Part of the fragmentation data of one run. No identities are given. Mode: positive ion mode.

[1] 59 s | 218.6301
83.048 = 63, 86.092 = 80, 87.069 = 66, 110.070 = 479, 116.071 = 625, 117.072 = 63, 118.078 = 44, 120.078 = 100, 137.961 = 44, 138.125 = 77, 156.070 = 72, 156.137 = 999, 157.146 = 141, 158.114 = 44, 180.113 = 83, 184.127 = 47, 201.126 = 42, 202.104 = 76, 202.148 = 64, 206.123 = 48, 208.103 = 43, 217.101 = 118

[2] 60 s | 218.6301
85.079 = 48, 88.063 = 46, 110.070 = 319, 115.955 = 50, 116.070 = 626, 121.085 = 46, 138.070 = 65, 138.127 = 84, 148.056 = 42, 156.075 = 176, 156.137 = 999, 157.136 = 100, 163.126 = 41, 166.060 = 44, 174.104 = 54, 178.099 = 76, 180.116 = 68, 190.130 = 65, 200.089 = 52, 204.112 = 56, 206.064 = 55

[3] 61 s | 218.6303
84.046 = 49, 93.043 = 45, 110.070 = 299, 111.074 = 41, 116.071 = 630, 117.073 = 99, 132.098 = 41, 156.079 = 75, 156.140 = 999, 157.139 = 97, 178.091 = 43, 180.111 = 65, 202.138 = 45, 206.090 = 72

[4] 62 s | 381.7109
86.097 = 126, 110.073 = 126, 120.078 = 83, 121.083 = 90, 129.103 = 105, 136.076 = 348, 148.053 = 160, 156.072 = 175, 162.094 = 82, 181.081 = 126, 188.069 = 111, 207.113 = 242, 215.136 = 158, 235.108 = 309, 239.148 = 87, 240.135 = 164, 244.115 = 103, 249.162 = 92, 270.147 = 135, 271.119 = 80, 292.127 = 92, 380.190 = 999

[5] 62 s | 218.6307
86.099 = 63, 110.072 = 457, 116.070 = 490, 117.056 = 40, 120.055 = 46, 130.052 = 67, 138.132 = 41, 156.079 = 55, 156.105 = 85, 156.137 = 999, 157.142 = 96, 166.061 = 79, 178.098 = 156, 180.113 = 101, 191.128 = 41, 206.130 = 59, 217.101 = 58

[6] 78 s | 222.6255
84.043 = 414, 84.083 = 170, 109.081 = 113, 115.090 = 246, 130.049 = 918, 132.056 = 94, 144.064 = 151, 147.063 = 94, 154.123 = 122, 167.099 = 100, 173.095 = 102, 173.127 = 999, 175.088 = 116, 175.121 = 103, 178.122 = 124, 181.092 = 142, 183.142 = 122, 198.121 = 96, 199.102 = 92, 201.124 = 668, 213.083 = 190, 213.155 = 323

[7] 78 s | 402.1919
102.057 = 350, 142.122 = 464, 148.057 = 557, 156.144 = 263, 185.089 = 217, 197.123 = 221, 203.102 = 480, 215.135 = 231, 217.078 = 197, 230.109 = 353, 235.094 = 678, 236.088 = 250, 239.177 = 349, 258.139 = 298, 267.173 = 300, 285.152 = 203, 332.146 = 606, 333.154 = 211, 373.175 = 235, 386.224 = 249, 399.231 = 175, 400.237 = 999

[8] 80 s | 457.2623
129.102 = 82, 147.074 = 87, 156.137 = 330, 183.111 = 171, 187.106 = 828, 211.106 = 191, 213.088 = 102, 215.138 = 412, 225.156 = 352, 226.163 = 89, 228.131 = 292, 229.125 = 218, 229.154 = 489, 230.113 = 999, 231.112 = 124, 231.172 = 129, 244.127 = 917, 245.129 = 164, 253.152 = 223, 439.256 = 375, 440.252 = 118, 455.266 = 144

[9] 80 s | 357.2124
116.068 = 56, 118.084 = 56, 133.058 = 97, 142.122 = 399, 155.080 = 69, 169.133 = 57, 175.118 = 53, 184.098 = 54, 187.109 = 89, 201.115 = 55, 213.160 = 160, 226.117 = 81, 227.107 = 90, 227.171 = 61, 229.118 = 54, 241.110 = 60, 241.152 = 695, 242.149 = 999, 243.145 = 128, 244.120 = 77, 246.137 = 61, 357.211 = 544

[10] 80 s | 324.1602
110.070 = 356, 120.081 = 189, 131.083 = 202, 157.134 = 209, 159.074 = 187, 183.146 = 332, 184.151 = 183, 200.150 = 224, 201.124 = 207, 205.081 = 215, 209.105 = 181, 213.121 = 166, 226.161 = 168, 229.153 = 652, 244.134 = 175, 244.162 = 170, 247.153 = 173, 255.109 = 200, 261.106 = 156, 272.135 = 999, 301.152 = 434, 324.165 = 241

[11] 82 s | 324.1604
84.043 = 169, 112.084 = 111, 120.081 = 272, 159.075 = 99, 166.059 = 323, 166.086 = 279, 167.090 = 111, 173.125 = 126, 183.147 = 309, 201.122 = 113, 207.112 = 124, 219.153 = 107, 229.155 = 616, 235.110 = 147, 254.119 = 132, 255.106 = 126, 271.147 = 100, 272.135 = 999, 273.130 = 137, 301.158 = 252, 322.172 = 142, 324.158 = 202

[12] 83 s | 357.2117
86.099 = 112, 116.072 = 218, 133.060 = 254, 142.120 = 635, 143.123 = 112, 154.089 = 107, 164.106 = 130, 173.080 = 160, 197.124 = 113, 199.178 = 116, 208.084 = 115, 213.156 = 405, 214.152 = 118, 225.118 = 176, 229.115 = 116, 229.154 = 192, 241.152 = 999, 242.147 = 993, 243.136 = 156, 244.164 = 109, 355.200 = 108, 357.213 = 932

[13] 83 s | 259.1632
100.077 = 437, 102.056 = 68, 106.058 = 47, 110.071 = 43, 129.102 = 128, 131.046 = 39, 132.104 = 136, 167.081 = 180, 169.099 = 43, 171.080 = 41, 182.140 = 41, 185.125 = 39, 198.121 = 40, 200.069 = 39, 213.146 = 90, 217.084 = 43, 224.159 = 52, 226.157 = 52, 231.147 = 65, 243.084 = 43, 244.131 = 39, 259.165 = 999

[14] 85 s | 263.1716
86.095 = 215, 87.099 = 66, 98.055 = 104, 112.075 = 50, 129.103 = 95, 136.069 = 50, 147.113 = 83, 156.077 = 94, 157.134 = 999, 158.130 = 120, 167.079 = 58, 185.128 = 496, 186.129 = 74, 187.102 = 119, 188.070 = 196, 205.098 = 131, 209.121 = 57, 226.146 = 197, 244.113 = 54, 244.164 = 844, 245.162 = 83, 261.145 = 50

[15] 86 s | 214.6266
77.043 = 198, 84.044 = 243, 84.084 = 139, 115.090 = 158, 126.031 = 182, 129.103 = 187, 130.049 = 999, 130.093 = 174, 131.027 = 155, 136.109 = 93, 154.137 = 171, 156.131 = 187, 157.137 = 203, 160.114 = 123, 166.114 = 176, 168.133 = 99, 178.107 = 192, 185.131 = 142, 186.132 = 144, 201.129 = 123, 213.087 = 166, 213.115 = 280

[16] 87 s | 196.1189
93.073 = 105, 100.068 = 111, 120.080 = 999, 121.081 = 292, 129.110 = 117, 130.072 = 126, 133.103 = 140, 135.084 = 152, 137.075 = 175, 147.110 = 152, 148.005 = 114, 150.091 = 131, 162.105 = 155, 167.122 = 158, 169.121 = 257

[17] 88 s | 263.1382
86.094 = 42, 110.071 = 27, 129.103 = 42, 130.080 = 29, 147.113 = 66, 150.059 = 27, 157.133 = 410, 158.131 = 61, 167.085 = 36, 185.130 = 331, 186.132 = 45, 187.107 = 28, 188.070 = 84, 195.110 = 53, 196.076 = 30, 205.095 = 28, 213.124 = 37, 227.140 = 38, 244.164 = 294, 245.092 = 34, 245.165 = 72, 263.139 = 999

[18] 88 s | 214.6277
84.042 = 141, 102.058 = 110, 115.053 = 136, 123.090 = 124, 126.051 = 110, 130.049 = 999, 131.055 = 157, 141.099 = 107, 147.113 = 174, 153.108 = 131, 156.139 = 462, 157.138 = 243, 164.108 = 107, 172.117 = 148, 184.097 = 141, 185.128 = 198, 186.144 = 193, 195.074 = 348, 197.090 = 114, 197.153 = 117, 201.078 = 134, 213.111 = 198

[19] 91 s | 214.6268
84.043 = 214, 88.075 = 111, 101.073 = 170, 102.077 = 107, 115.083 = 174, 116.047 = 82, 126.058 = 124, 129.096 = 119, 130.050 = 999, 151.084 = 80, 156.135 = 101, 157.134 = 178, 166.119 = 73, 167.073 = 151, 169.127 = 82, 170.073 = 126, 173.127 = 78, 177.097 = 80, 185.127 = 321, 185.157 = 67, 187.134 = 107, 213.125 = 163

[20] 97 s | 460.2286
110.070 = 113, 156.137 = 493, 157.140 = 89, 173.125 = 66, 183.140 = 70, 187.101 = 106, 215.097 = 94, 217.114 = 92, 225.123 = 169, 226.169 = 69, 230.115 = 153, 242.147 = 79, 244.128 = 376, 245.114 = 253, 246.133 = 97, 266.123 = 169, 285.180 = 71, 313.179 = 113, 436.232 = 228, 437.240 = 80, 458.270 = 85, 460.226 = 999

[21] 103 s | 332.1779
104.055 = 191, 106.050 = 395, 110.072 = 257, 132.104 = 164, 183.150 = 246, 187.102 = 316, 197.132 = 202, 199.107 = 216, 199.183 = 643, 215.100 = 999, 215.143 = 277, 217.076 = 193, 227.128 = 186, 227.175 = 697, 230.107 = 218, 233.118 = 542, 243.131 = 274, 245.134 = 179, 277.142 = 197, 330.166 = 219, 330.200 = 255, 332.179 = 651

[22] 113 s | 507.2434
114.091 = 140, 133.058 = 88, 136.077 = 171, 182.081 = 87, 197.127 = 103, 203.102 = 999, 204.110 = 94, 217.082 = 103, 244.094 = 202, 244.130 = 271, 245.114 = 121, 245.184 = 418, 261.119 = 191, 262.133 = 101, 277.155 = 260, 279.131 = 103, 305.146 = 168, 424.200 = 104, 504.239 = 174, 505.242 = 240, 505.275 = 179, 507.242 = 406

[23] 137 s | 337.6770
130.048 = 80, 143.117 = 660, 144.122 = 59, 147.076 = 120, 171.111 = 397, 227.094 = 64, 233.127 = 157, 233.160 = 47, 244.127 = 999, 245.130 = 182, 261.120 = 120

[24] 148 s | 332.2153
106.050 = 67, 116.073 = 83, 128.104 = 76, 133.059 = 78, 143.094 = 72, 173.127 = 690, 174.128 = 86, 176.074 = 83, 180.117 = 63, 190.121 = 429, 195.108 = 79, 201.123 = 999, 202.126 = 72, 212.106 = 79, 213.112 = 106, 215.138 = 72, 219.149 = 93, 220.129 = 107, 227.178 = 78, 245.126 = 83, 316.160 = 72, 330.212 = 107

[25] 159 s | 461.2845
110.072 = 279, 178.132 = 66, 183.149 = 97, 197.128 = 205, 205.100 = 102, 206.119 = 87, 214.123 = 57, 215.143 = 96, 217.138 = 62, 223.152 = 276, 229.152 = 943, 230.156 = 206, 233.090 = 60, 235.141 = 95, 244.128 = 98, 244.159 = 56, 251.151 = 574, 263.136 = 257, 264.142 = 82, 360.190 = 120, 459.260 = 470, 461.284 = 999

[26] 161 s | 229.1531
86.095 = 176, 105.063 = 77, 155.003 = 40, 156.080 = 107, 181.067 = 105, 181.098 = 94, 182.099 = 166, 183.139 = 44, 229.151 = 999

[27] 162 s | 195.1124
95.075 = 26, 137.099 = 14, 149.109 = 124, 150.112 = 14, 151.121 = 174, 152.129 = 14, 177.108 = 14, 195.112 = 999

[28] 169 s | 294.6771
86.098 = 98, 95.041 = 149, 116.071 = 999, 117.061 = 87, 120.083 = 140, 121.089 = 82, 122.049 = 85, 122.076 = 296, 167.158 = 102, 186.056 = 174, 190.028 = 96, 190.137 = 111, 229.158 = 85, 235.082 = 134, 235.152 = 777, 236.112 = 96, 246.121 = 160, 251.120 = 120, 263.149 = 674, 264.148 = 147, 282.103 = 98, 288.145 = 149

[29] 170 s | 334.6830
86.097 = 82, 132.102 = 54, 141.103 = 40, 167.081 = 117, 183.146 = 70, 184.103 = 153, 195.077 = 82, 201.122 = 999, 202.126 = 133, 212.101 = 470, 213.103 = 48, 229.119 = 211, 229.152 = 308, 230.157 = 43, 309.147 = 76

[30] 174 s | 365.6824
115.084 = 55, 116.068 = 75, 120.064 = 48, 129.102 = 95, 147.113 = 50, 167.082 = 835, 168.083 = 53, 215.084 = 225, 217.131 = 316, 221.106 = 52, 226.154 = 43, 229.151 = 126, 243.078 = 148, 244.164 = 999, 245.130 = 121, 245.166 = 151, 247.145 = 65, 340.125 = 112, 341.126 = 44

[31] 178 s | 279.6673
89.887 = 54, 104.054 = 52, 120.054 = 74, 120.081 = 999, 121.086 = 102, 126.052 = 73, 132.098 = 50, 151.072 = 49, 166.085 = 902, 167.091 = 129, 169.130 = 91, 171.120 = 140, 171.147 = 575, 173.161 = 70, 182.115 = 67, 183.129 = 124, 185.116 = 56, 195.114 = 185, 197.128 = 189, 199.141 = 547, 263.138 = 366, 264.141 = 108

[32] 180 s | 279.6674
103.053 = 89, 116.063 = 47, 120.081 = 999, 121.087 = 100, 126.056 = 66, 139.094 = 46, 144.084 = 91, 166.086 = 698, 167.090 = 236, 167.117 = 74, 171.149 = 391, 172.145 = 106, 181.130 = 62, 182.119 = 144, 183.130 = 85, 191.075 = 69, 195.107 = 49, 197.124 = 229, 199.143 = 623, 263.139 = 102, 268.198 = 86, 277.159 = 48

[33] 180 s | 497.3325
142.122 = 213, 215.138 = 999, 216.140 = 95, 229.153 = 84, 255.206 = 139, 283.202 = 235, 497.333 = 188

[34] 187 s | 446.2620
99.093 = 68, 147.076 = 70, 156.142 = 83, 172.109 = 110, 173.131 = 68, 183.147 = 79, 190.121 = 999, 191.125 = 131, 195.114 = 84, 229.152 = 406, 230.154 = 80, 244.131 = 77, 245.123 = 66, 245.187 = 90, 257.196 = 62, 261.146 = 176, 301.126 = 64, 303.207 = 64, 315.150 = 70, 331.199 = 114, 444.239 = 68, 446.259 = 670

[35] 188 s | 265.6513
86.099 = 671, 87.102 = 201, 120.079 = 328, 127.086 = 628, 128.092 = 137, 132.103 = 298, 137.072 = 177, 155.082 = 999, 156.081 = 250, 183.151 = 175, 186.047 = 177, 200.104 = 142, 217.111 = 285, 217.131 = 443, 218.134 = 175, 229.154 = 419, 245.118 = 271, 246.125 = 153, 252.113 = 142, 252.140 = 269, 256.137 = 341, 257.149 = 161

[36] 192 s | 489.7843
116.070 = 108, 173.129 = 300, 198.122 = 51, 201.120 = 117, 226.118 = 151, 229.112 = 40, 229.153 = 578, 230.157 = 76, 243.110 = 41, 244.129 = 67, 263.136 = 76, 295.142 = 42, 326.150 = 49, 326.206 = 999, 327.209 = 172, 340.159 = 231, 341.163 = 58, 453.244 = 179

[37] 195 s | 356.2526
102.062 = 186, 111.080 = 215, 116.068 = 284, 120.074 = 160, 138.094 = 242, 154.088 = 170, 168.118 = 189, 171.103 = 176, 193.094 = 166, 197.156 = 219, 198.114 = 157, 199.176 = 160, 227.108 = 160, 239.186 = 176, 243.163 = 245, 244.079 = 153, 244.178 = 163, 266.126 = 163, 282.139 = 238, 310.195 = 268, 354.135 = 163, 356.249 = 999

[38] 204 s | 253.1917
153.069 = 143, 166.094 = 143, 213.916 = 143, 223.112 = 162, 229.874 = 50, 235.051 = 127, 253.192 = 999

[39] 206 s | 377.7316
116.070 = 234, 150.066 = 77, 169.128 = 92, 183.147 = 98, 195.151 = 95, 220.141 = 80, 223.148 = 98, 227.088 = 81, 229.154 = 999, 230.154 = 267, 244.129 = 90, 257.136 = 86, 263.134 = 112, 264.134 = 77, 265.169 = 143, 282.183 = 173, 283.069 = 81, 290.143 = 179, 296.193 = 81, 312.180 = 99, 360.185 = 101, 376.230 = 80

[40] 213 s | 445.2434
136.075 = 462, 155.081 = 96, 173.128 = 59, 217.136 = 315, 229.152 = 999, 230.156 = 151, 235.143 = 531, 236.146 = 83, 244.119 = 74, 245.125 = 261, 252.131 = 72, 263.138 = 646, 264.145 = 107, 286.176 = 227, 287.181 = 80, 302.151 = 101, 314.176 = 59, 337.227 = 66, 383.223 = 526, 384.222 = 75, 384.247 = 90, 399.200 = 200

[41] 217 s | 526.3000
116.072 = 114, 158.081 = 148, 171.088 = 225, 172.139 = 72, 181.095 = 110, 210.120 = 72, 215.138 = 442, 227.149 = 223, 229.153 = 467, 263.144 = 84, 264.136 = 132, 268.156 = 74, 282.142 = 77, 284.178 = 72, 295.140 = 100, 312.140 = 100, 312.169 = 252, 395.226 = 244, 413.218 = 111, 468.240 = 85, 524.287 = 82, 526.296 = 999

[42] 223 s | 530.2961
116.069 = 275, 120.082 = 74, 155.086 = 133, 167.157 = 104, 207.083 = 77, 215.133 = 93, 217.135 = 97, 229.082 = 74, 229.154 = 999, 230.162 = 79, 244.128 = 111, 259.113 = 70, 263.155 = 94, 264.151 = 72, 274.143 = 77, 297.194 = 76, 328.226 = 73, 358.220 = 78, 400.207 = 89, 476.305 = 73, 527.371 = 75, 530.291 = 385

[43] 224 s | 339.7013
116.070 = 999, 117.072 = 76, 183.092 = 67, 185.098 = 100, 211.143 = 46, 212.074 = 50, 212.116 = 911, 213.123 = 121, 223.084 = 61, 240.107 = 63, 325.201 = 231, 336.169 = 45

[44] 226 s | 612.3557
118.089 = 137, 142.124 = 152, 171.147 = 332, 195.114 = 150, 197.129 = 117, 199.144 = 891, 227.101 = 521, 229.149 = 235, 230.110 = 426, 230.162 = 147, 245.116 = 536, 269.188 = 175, 298.211 = 698, 299.218 = 177, 326.166 = 179, 342.177 = 314, 344.182 = 999, 345.183 = 299, 383.234 = 125, 455.267 = 292, 583.327 = 355, 612.349 = 116

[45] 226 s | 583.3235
120.080 = 506, 166.090 = 497, 199.138 = 303, 215.140 = 433, 227.096 = 233, 229.115 = 271, 229.156 = 959, 230.114 = 590, 230.162 = 287, 235.111 = 315, 244.127 = 243, 245.116 = 999, 261.123 = 470, 283.115 = 279, 326.214 = 317, 342.154 = 247, 342.187 = 253, 360.188 = 303, 392.178 = 423, 409.276 = 305, 580.326 = 251, 583.315 = 259

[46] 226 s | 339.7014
86.099 = 203, 87.102 = 151, 116.048 = 108, 116.069 = 999, 118.077 = 135, 132.106 = 183, 158.086 = 126, 168.085 = 129, 171.107 = 162, 176.138 = 117, 185.107 = 158, 186.114 = 171, 192.092 = 138, 195.081 = 115, 210.094 = 165, 212.116 = 792, 214.120 = 183, 303.243 = 124, 309.193 = 104, 325.125 = 129, 325.205 = 313, 338.199 = 169

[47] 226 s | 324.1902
132.109 = 487, 135.118 = 529, 152.067 = 512, 163.119 = 359, 163.126 = 478, 169.135 = 401, 180.115 = 999, 195.015 = 393, 207.113 = 734, 213.162 = 641, 220.126 = 785, 236.096 = 359, 238.171 = 341, 240.119 = 393, 248.180 = 700, 254.130 = 444, 261.179 = 444, 276.141 = 452, 276.159 = 461, 277.149 = 606, 296.176 = 487, 321.191 = 359

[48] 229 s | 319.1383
144.063 = 118, 156.069 = 63, 174.999 = 76, 179.068 = 60, 191.158 = 48, 205.123 = 52, 206.158 = 44, 218.112 = 69, 221.032 = 46, 229.157 = 60, 231.087 = 42, 231.116 = 208, 231.127 = 213, 232.119 = 30, 273.110 = 69, 277.074 = 39, 277.121 = 547, 277.205 = 49, 278.133 = 57, 301.117 = 54, 316.741 = 22, 319.139 = 999

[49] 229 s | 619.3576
86.097 = 204, 132.102 = 315, 171.148 = 353, 199.142 = 628, 217.132 = 511, 227.101 = 534, 229.152 = 743, 231.168 = 490, 245.113 = 999, 247.111 = 210, 326.166 = 344, 342.178 = 400, 344.172 = 302, 358.214 = 316, 427.267 = 334, 455.267 = 462, 456.263 = 253, 457.263 = 895, 458.266 = 258, 472.289 = 283, 553.816 = 206, 583.318 = 651

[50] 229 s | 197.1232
98.062 = 79, 99.068 = 63, 100.076 = 41, 123.099 = 61, 149.109 = 64, 152.103 = 49, 169.131 = 117, 175.911 = 19, 197.126 = 999

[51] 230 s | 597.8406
120.078 = 115, 194.076 = 104, 199.109 = 194, 227.098 = 174, 229.113 = 111, 229.155 = 233, 241.182 = 115, 244.096 = 187, 244.131 = 381, 245.127 = 142, 247.119 = 121, 269.188 = 139, 342.175 = 134, 343.174 = 116, 344.140 = 134, 344.179 = 999, 345.183 = 160, 358.216 = 112, 360.192 = 265, 455.265 = 139, 583.315 = 247, 584.325 = 190

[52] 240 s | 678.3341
183.148 = 515, 199.103 = 113, 211.144 = 234, 229.154 = 491, 230.112 = 170, 240.050 = 150, 244.124 = 142, 245.113 = 692, 258.060 = 479, 259.051 = 148, 271.143 = 137, 325.142 = 999, 326.150 = 228, 326.207 = 372, 344.187 = 224, 353.134 = 387, 355.148 = 151, 359.222 = 114, 445.239 = 115, 563.268 = 141, 675.356 = 119, 678.336 = 439

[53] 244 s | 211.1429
98.064 = 81, 99.046 = 66, 103.971 = 77, 114.089 = 130, 133.874 = 34, 149.064 = 58, 152.141 = 136, 153.104 = 62, 166.125 = 98, 183.093 = 102, 183.150 = 266, 193.814 = 40, 211.141 = 999

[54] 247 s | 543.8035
86.094 = 126, 116.070 = 999, 120.052 = 80, 132.098 = 70, 176.123 = 66, 183.153 = 83, 211.161 = 68, 213.114 = 104, 218.089 = 68, 228.136 = 81, 229.154 = 458, 230.155 = 78, 233.138 = 117, 234.141 = 86, 245.102 = 90, 272.112 = 73, 326.206 = 146, 359.166 = 96, 386.182 = 82, 420.160 = 65, 472.778 = 66, 505.216 = 77

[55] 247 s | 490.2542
86.097 = 49, 107.050 = 58, 115.924 = 49, 116.069 = 71, 136.077 = 47, 138.076 = 48, 151.119 = 58, 201.105 = 53, 215.130 = 56, 229.154 = 999, 230.164 = 71, 231.169 = 44, 245.172 = 50, 269.118 = 45, 270.142 = 53, 279.157 = 61, 288.102 = 61, 322.069 = 44, 343.081 = 61, 359.157 = 163, 376.174 = 104, 490.261 = 84

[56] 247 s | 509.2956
109.066 = 258, 120.085 = 262, 196.103 = 230, 205.118 = 254, 217.147 = 238, 228.113 = 395, 229.148 = 584, 234.114 = 270, 241.127 = 238, 241.151 = 246, 244.145 = 238, 245.024 = 399, 245.117 = 548, 255.101 = 302, 275.162 = 222, 281.143 = 999, 281.172 = 439, 307.043 = 238, 326.210 = 830, 366.235 = 431, 394.235 = 842, 509.298 = 544

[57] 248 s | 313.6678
86.098 = 49, 116.071 = 815, 132.102 = 48, 160.050 = 225, 178.059 = 252, 183.148 = 60, 188.042 = 84, 200.098 = 48, 206.032 = 51, 206.057 = 342, 211.130 = 51, 255.129 = 95, 273.071 = 52, 273.132 = 999, 273.215 = 41, 274.135 = 175, 284.123 = 41, 301.068 = 88, 301.129 = 733, 302.121 = 62

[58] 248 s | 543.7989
84.066 = 51, 84.083 = 51, 116.071 = 999, 173.120 = 51, 183.147 = 69, 216.136 = 51, 218.087 = 60, 225.166 = 52, 229.151 = 158, 230.153 = 91, 233.129 = 66, 244.134 = 55, 261.122 = 91, 274.059 = 53, 283.096 = 62, 326.205 = 60, 337.165 = 57, 337.224 = 63, 365.236 = 53, 415.186 = 58, 485.264 = 51, 540.826 = 61

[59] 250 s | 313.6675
86.099 = 229, 116.039 = 69, 116.070 = 907, 117.074 = 105, 160.042 = 127, 166.081 = 105, 178.061 = 90, 183.149 = 289, 188.032 = 74, 200.164 = 109, 205.066 = 103, 206.054 = 166, 222.074 = 95, 236.087 = 85, 249.219 = 79, 273.134 = 999, 274.139 = 248, 277.174 = 83, 277.207 = 79, 295.232 = 156, 301.128 = 522, 302.131 = 211

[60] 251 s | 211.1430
86.099 = 101, 106.041 = 105, 124.074 = 101, 149.023 = 98, 149.112 = 73, 183.142 = 293, 193.065 = 99, 194.121 = 145, 195.073 = 79, 195.117 = 80, 211.141 = 999

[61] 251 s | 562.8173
116.074 = 263, 118.084 = 131, 129.064 = 143, 171.149 = 205, 172.160 = 130, 189.129 = 126, 199.091 = 242, 199.144 = 310, 227.099 = 269, 229.153 = 608, 230.153 = 180, 230.173 = 284, 244.109 = 130, 244.132 = 223, 245.110 = 310, 250.113 = 126, 309.188 = 152, 344.180 = 999, 358.193 = 192, 472.273 = 190, 473.185 = 139, 560.338 = 160

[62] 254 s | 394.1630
116.068 = 122, 156.091 = 165, 173.089 = 110, 180.087 = 122, 182.053 = 193, 201.120 = 106, 233.122 = 135, 247.134 = 184, 250.097 = 133, 252.146 = 154, 258.114 = 115, 294.142 = 115, 295.167 = 149, 304.128 = 264, 309.173 = 115, 317.145 = 133, 334.136 = 535, 335.142 = 200, 341.198 = 115, 374.087 = 122, 377.146 = 172, 394.159 = 999

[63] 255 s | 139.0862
121.078 = 115, 139.085 = 999

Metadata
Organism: Staphylococcus saprophyticus
Acquired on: maXis
Extract: methanol
Material: bacterial culture supernatant extract
Setting: healthy human skin isolate
Medium: Tryptic Soy Broth
Study: Staphylococcus healthy skin isolates
